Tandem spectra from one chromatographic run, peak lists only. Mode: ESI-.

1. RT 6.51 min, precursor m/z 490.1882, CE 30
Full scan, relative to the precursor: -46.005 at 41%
Mass: 188.0667,201.1058,225.0243,225.2785,227.2369,244.1054,284.1059,302.1195,344.0410,376.1451,416.1557,428.1437,446.1620,446.1840,446.2117,460.1848,472.1744,490.1929
rel_int: 5,5,2,17,5,21,6,4,15,3,93,17,100,27,11,23,23,72

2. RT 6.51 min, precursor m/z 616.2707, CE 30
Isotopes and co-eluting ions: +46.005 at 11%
Mass: 329.1723,457.2177,572.2245,572.2615,598.3087,616.2681
rel_int: 2,12,4,4,2,100

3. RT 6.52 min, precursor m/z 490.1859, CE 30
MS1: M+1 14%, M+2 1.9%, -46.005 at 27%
Mass: 188.0668,244.0966,244.1132,245.0846,256.1054,258.1260,292.1354,302.1087,315.1414,316.1037,341.1179,353.1219,416.1531,428.1580,446.1665,460.1711,472.2145,490.1927
rel_int: 5,4,4,4,5,4,3,6,4,3,4,5,45,11,100,8,4,80

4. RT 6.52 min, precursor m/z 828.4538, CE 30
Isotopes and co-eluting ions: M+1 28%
Mass: 141.0198,784.4244,810.3835,828.4644
rel_int: 1,4,1,100

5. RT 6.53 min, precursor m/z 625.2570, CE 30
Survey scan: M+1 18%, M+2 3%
Mass: 142.0491,581.2312,581.2661,625.2576
rel_int: 1,20,5,100

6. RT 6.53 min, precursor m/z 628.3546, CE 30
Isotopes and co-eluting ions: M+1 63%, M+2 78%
Mass: 141.0165,265.1454,628.3616
rel_int: 11,14,100

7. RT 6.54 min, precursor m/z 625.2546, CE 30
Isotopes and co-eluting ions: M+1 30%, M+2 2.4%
Mass: 59.0148,61.9893,141.0144,157.0610,581.2267,625.2604
rel_int: 2,1,2,1,19,100

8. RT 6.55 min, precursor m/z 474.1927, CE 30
Mass: 61.9887,74.0280,96.0096,131.0443,132.0303,202.0854,224.0729,255.1093,282.0643,299.0982,299.1096,330.0222,373.1440,413.1487,430.1481,430.1733,430.2576,456.2165
rel_int: 14,15,21,20,45,15,37,23,18,56,19,19,21,47,15,100,37,46

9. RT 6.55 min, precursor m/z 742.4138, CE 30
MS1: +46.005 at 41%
Mass: 680.0742,698.3337,712.3936,712.4160,742.4049
rel_int: 14,6,3,16,100

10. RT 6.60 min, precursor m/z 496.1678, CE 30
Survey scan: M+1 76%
Mass: 58.0280,59.0173,61.9876,141.0158,154.0675,331.9894,450.1939,452.2502,452.8657
rel_int: 10,15,38,16,100,12,21,66,7

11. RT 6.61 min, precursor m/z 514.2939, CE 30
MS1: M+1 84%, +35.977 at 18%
Mass: 59.0119,61.9861,141.0132,257.1688,383.2096,514.2922
rel_int: 4,8,6,5,13,100

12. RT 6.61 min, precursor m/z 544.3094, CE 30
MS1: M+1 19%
Mass: 500.2263,500.2793,514.3048,526.2486,526.2921
rel_int: 29,100,87,29,20

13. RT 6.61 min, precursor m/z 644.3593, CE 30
Mass: 59.0146,141.0191,600.2816,614.2678,626.3431,644.3537
rel_int: 14,28,11,46,23,100

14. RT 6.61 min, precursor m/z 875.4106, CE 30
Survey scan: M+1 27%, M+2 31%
Mass: 831.3930,831.4396
rel_int: 75,100

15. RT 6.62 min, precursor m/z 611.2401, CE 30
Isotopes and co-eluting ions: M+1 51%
Mass: 61.9871,141.0184,187.0674,265.1480,536.2542,567.2125,567.2687,567.2910,581.2278,593.0392,593.2148,593.2387,611.2407
rel_int: 1,1,2,4,2,4,1,1,2,3,2,1,100

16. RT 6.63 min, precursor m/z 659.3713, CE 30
Mass: 72.0106,131.0484,141.0192,571.3130,571.3328,615.3051,615.3358,615.3579,615.3859,641.3478,659.3785
rel_int: 1,1,1,2,2,2,10,19,5,3,100

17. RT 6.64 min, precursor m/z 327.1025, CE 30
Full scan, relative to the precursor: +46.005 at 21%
Mass: 99.0443,114.0207,122.0237,126.0209,126.0550,136.0012,139.0284,141.0037,142.0572,178.0102,180.0146,186.0343,186.0414,196.0566,208.0215,210.0211,238.0168,265.1420
rel_int: 4,10,5,7,9,6,5,11,9,14,13,4,6,4,100,12,5,19

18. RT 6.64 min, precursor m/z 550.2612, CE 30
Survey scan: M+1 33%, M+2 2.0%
Mass: 169.0711,187.0887,217.1010,520.2355,550.2655
rel_int: 4,3,2,8,100

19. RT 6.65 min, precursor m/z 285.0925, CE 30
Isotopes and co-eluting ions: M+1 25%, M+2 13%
Mass: 61.9877,113.0320,131.0464,140.0211,180.0184
rel_int: 59,59,64,44,100

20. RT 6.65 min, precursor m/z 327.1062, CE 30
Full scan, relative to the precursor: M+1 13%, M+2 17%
Mass: 71.0120,114.0159,126.0211,128.0345,141.0083,186.0354,208.0097,208.0210,210.0212,265.1445
rel_int: 13,26,22,11,29,7,32,100,29,60

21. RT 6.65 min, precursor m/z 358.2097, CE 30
Mass: 145.0994,324.1547
rel_int: 100,75

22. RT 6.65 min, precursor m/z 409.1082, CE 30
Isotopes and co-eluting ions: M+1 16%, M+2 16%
Mass: 268.0245
rel_int: 100

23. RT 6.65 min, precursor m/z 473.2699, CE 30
Mass: 131.0445,429.2388,443.2594,455.2611,473.2661
rel_int: 11,20,100,16,53

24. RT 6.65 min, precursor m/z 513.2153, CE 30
Mass: 186.0352,186.0446,208.0199,253.0750,395.0364
rel_int: 100,40,85,12,44

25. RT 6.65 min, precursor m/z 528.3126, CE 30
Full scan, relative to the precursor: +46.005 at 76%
Mass: 397.2234,528.3089
rel_int: 62,100

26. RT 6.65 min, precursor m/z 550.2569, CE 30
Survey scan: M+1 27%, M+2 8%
Mass: 217.0882,548.5165,550.2568
rel_int: 3,11,100

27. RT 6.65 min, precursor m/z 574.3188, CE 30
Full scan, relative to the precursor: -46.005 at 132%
Mass: 486.2707,530.2886,530.3122,544.2653
rel_int: 24,50,100,51

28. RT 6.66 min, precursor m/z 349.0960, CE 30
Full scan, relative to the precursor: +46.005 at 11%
Mass: 248.9863
rel_int: 100

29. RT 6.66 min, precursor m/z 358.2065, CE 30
Mass: 59.0129,144.0785
rel_int: 100,30

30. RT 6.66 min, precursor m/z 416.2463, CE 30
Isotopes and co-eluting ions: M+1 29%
Mass: 87.0614,130.0582,145.0990,244.1034,328.2382,372.2125,372.2289,416.2476
rel_int: 18,5,17,100,13,91,91,39

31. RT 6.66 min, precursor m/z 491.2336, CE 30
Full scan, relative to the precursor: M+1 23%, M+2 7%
Mass: 99.0416,114.0196,186.0420,213.0873,231.0936,231.1062,238.0194
rel_int: 2,10,100,10,7,52,7

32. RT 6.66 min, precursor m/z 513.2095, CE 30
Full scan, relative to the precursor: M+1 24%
Mass: 186.0409,208.0202,253.0839,395.0657,483.2984
rel_int: 100,88,58,97,81

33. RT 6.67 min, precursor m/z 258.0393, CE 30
Mass: 78.9600
rel_int: 100

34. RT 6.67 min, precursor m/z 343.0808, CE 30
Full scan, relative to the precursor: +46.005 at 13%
Mass: 283.2686,284.0261
rel_int: 25,100

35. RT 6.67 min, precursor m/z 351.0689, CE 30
Mass: 188.9389
rel_int: 100

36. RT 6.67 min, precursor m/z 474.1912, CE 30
Mass: 104.0300,132.0311,241.0886,430.2364,444.1764,474.1876
rel_int: 6,36,18,36,12,100

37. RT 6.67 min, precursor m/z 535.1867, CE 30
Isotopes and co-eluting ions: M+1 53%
Mass: 207.6097,389.0283,490.2060
rel_int: 21,100,80

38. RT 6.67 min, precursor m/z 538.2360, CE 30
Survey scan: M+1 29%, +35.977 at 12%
Mass: 538.2074,538.2301,538.2589
rel_int: 18,100,39

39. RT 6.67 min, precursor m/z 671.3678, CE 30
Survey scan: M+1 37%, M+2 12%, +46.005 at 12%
Mass: 412.2494,583.3045,583.3337,627.3447,671.3699
rel_int: 6,41,16,93,100

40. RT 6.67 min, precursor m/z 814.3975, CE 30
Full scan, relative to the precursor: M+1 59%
Mass: 770.3760,814.4055
rel_int: 16,100

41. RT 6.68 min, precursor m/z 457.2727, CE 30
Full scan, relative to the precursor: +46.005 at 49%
Mass: 88.0374,145.0987,223.1001,223.1122
rel_int: 52,100,83,83

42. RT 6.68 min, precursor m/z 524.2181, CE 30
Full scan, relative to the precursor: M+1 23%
Mass: 154.0600,241.0951,264.1072,369.1434
rel_int: 46,38,100,24

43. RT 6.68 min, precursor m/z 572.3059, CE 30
Mass: 61.9877,528.3197,572.3038
rel_int: 26,77,100

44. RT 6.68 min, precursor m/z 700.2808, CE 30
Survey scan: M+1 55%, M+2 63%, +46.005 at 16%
Mass: 700.2755,700.3131,700.3535,700.4031
rel_int: 100,18,6,55

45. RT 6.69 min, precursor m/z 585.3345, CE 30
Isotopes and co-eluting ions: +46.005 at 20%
Mass: 141.0134,440.2170,585.3375
rel_int: 2,35,100

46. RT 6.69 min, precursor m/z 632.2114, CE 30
Mass: 61.9897,588.3549,632.2075
rel_int: 41,19,100

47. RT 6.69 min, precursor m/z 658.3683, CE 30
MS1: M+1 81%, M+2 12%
Mass: 614.3507,614.3740,658.3771
rel_int: 26,16,100

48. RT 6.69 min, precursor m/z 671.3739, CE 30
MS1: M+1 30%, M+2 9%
Mass: 141.0176,583.3096,583.3331,627.3546,671.3711
rel_int: 2,11,17,72,100

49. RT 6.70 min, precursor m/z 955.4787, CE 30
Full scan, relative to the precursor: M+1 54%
Mass: 141.0163,938.4323,955.4916
rel_int: 2,3,100

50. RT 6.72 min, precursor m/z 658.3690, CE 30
Mass: 141.0175,516.1429,526.3022,570.3242,598.2421,614.3555,658.3749
rel_int: 1,2,6,15,2,51,100

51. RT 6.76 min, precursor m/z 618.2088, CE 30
Mass: 59.0135,61.9882
rel_int: 33,100

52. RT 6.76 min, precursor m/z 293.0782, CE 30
Mass: 71.0377,128.0353,164.0383,167.0844,214.9200,220.1504,221.1474,221.1641,232.9138,232.9296,236.1077,274.8808
rel_int: 15,21,39,8,100,36,13,36,68,68,97,61

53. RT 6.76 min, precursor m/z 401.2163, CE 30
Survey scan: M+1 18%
Mass: 59.0135,61.9860,89.0250,128.0368,161.0439,179.0547,197.0875,227.0975,284.1251
rel_int: 90,67,20,100,40,14,45,64,36

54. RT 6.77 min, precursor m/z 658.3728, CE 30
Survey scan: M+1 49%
Mass: 526.3056,570.3332,574.8145,612.4087,614.3362,614.3572,640.3070
rel_int: 29,20,14,28,100,96,42

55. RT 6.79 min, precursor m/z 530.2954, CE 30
Mass: 141.0133,167.0856,201.0970,253.0800,258.1143,283.0878,486.1349,486.2696,486.7756,498.1936,500.2770,512.2245,512.2784,528.6108,530.2958
rel_int: 2,2,3,3,2,5,2,89,2,3,6,5,2,4,100

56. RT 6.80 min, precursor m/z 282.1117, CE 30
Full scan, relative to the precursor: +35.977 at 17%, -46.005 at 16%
Mass: 136.9911,154.0194,238.0026,282.1132
rel_int: 38,13,50,100

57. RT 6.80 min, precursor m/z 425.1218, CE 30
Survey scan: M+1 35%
Mass: 59.0128,61.9893
rel_int: 7,100

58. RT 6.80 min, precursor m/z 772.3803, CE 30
Mass: 451.2116,469.2356,486.2525,597.2432,597.3038,695.2937,736.3250,754.3309
rel_int: 3,4,2,3,3,3,13,100

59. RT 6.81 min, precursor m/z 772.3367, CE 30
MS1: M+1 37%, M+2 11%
Mass: 451.2214,469.2300,597.2847,736.3124,754.3267,772.3405
rel_int: 2,1,1,3,39,100

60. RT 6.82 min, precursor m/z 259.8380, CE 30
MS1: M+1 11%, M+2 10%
Mass: 99.9250,179.8829
rel_int: 7,100

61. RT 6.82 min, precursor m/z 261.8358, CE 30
Mass: 179.8810,181.8843
rel_int: 35,100

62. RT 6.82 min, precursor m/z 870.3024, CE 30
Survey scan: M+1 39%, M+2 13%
Mass: 754.3083,754.3346,772.3408,870.3030
rel_int: 3,2,100,6

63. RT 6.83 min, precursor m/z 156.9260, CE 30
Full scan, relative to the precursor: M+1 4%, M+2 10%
Mass: 59.0144,76.9703
rel_int: 100,53

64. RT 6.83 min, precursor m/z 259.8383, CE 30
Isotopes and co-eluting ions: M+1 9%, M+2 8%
Mass: 99.9261,179.8817
rel_int: 4,100

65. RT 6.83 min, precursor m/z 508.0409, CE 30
Mass: 96.9633,142.0575,148.0080,179.9759,229.0779,267.0167,410.0781
rel_int: 49,29,30,55,37,67,100

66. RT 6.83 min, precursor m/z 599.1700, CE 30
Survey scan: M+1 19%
Mass: 96.9602,501.2021
rel_int: 100,89

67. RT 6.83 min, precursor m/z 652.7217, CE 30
Mass: 456.7910,554.7354
rel_int: 100,9

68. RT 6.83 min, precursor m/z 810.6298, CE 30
Mass: 614.6861,614.7072,712.6350,712.6920
rel_int: 100,38,29,44

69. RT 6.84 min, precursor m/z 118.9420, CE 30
Mass: 59.0146,95.9521
rel_int: 100,8

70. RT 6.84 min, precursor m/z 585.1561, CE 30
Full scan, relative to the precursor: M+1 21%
Mass: 96.9594,487.2029
rel_int: 100,70

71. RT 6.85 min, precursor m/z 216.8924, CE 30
Mass: 59.0138,79.9610,96.9597,136.9408,156.9804
rel_int: 30,2,100,25,5

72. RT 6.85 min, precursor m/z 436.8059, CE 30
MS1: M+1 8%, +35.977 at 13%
Mass: 96.9646,216.8852,216.9097,218.8851,218.9052,238.8836,240.8723,314.8671,316.8560,338.8284,338.8451
rel_int: 6,3,26,3,50,16,38,29,100,47,36

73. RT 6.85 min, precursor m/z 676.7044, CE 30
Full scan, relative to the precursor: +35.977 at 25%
Mass: 380.8051,435.8185,478.7487,478.7753,478.7901,480.7235,480.7570,480.7765,533.7900,578.7298,578.7545
rel_int: 14,5,16,84,27,11,59,100,11,47,59

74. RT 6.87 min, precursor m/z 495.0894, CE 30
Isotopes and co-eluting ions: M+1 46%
Mass: 148.0058,170.0513,175.0173,175.0236,239.0671,245.0625,296.0967,314.0905,314.1015,346.0747,348.0835,358.8261,374.8014,380.0622,396.8007
rel_int: 29,9,13,9,16,32,29,36,9,100,13,25,81,46,20

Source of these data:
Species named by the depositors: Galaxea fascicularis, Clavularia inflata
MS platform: ABI Sciex 6600 TripleTOF
Material: whole coral holobiont
Treatment: control (27 °C)
Time: 72 h
Method: HILIC, negative mode
This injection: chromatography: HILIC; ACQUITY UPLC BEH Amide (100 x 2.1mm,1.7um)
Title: Lineage-Specific Thermal Tolerance Mechanisms in Stony and Soft Corals: Insights from Photophysiology and Metabolomics
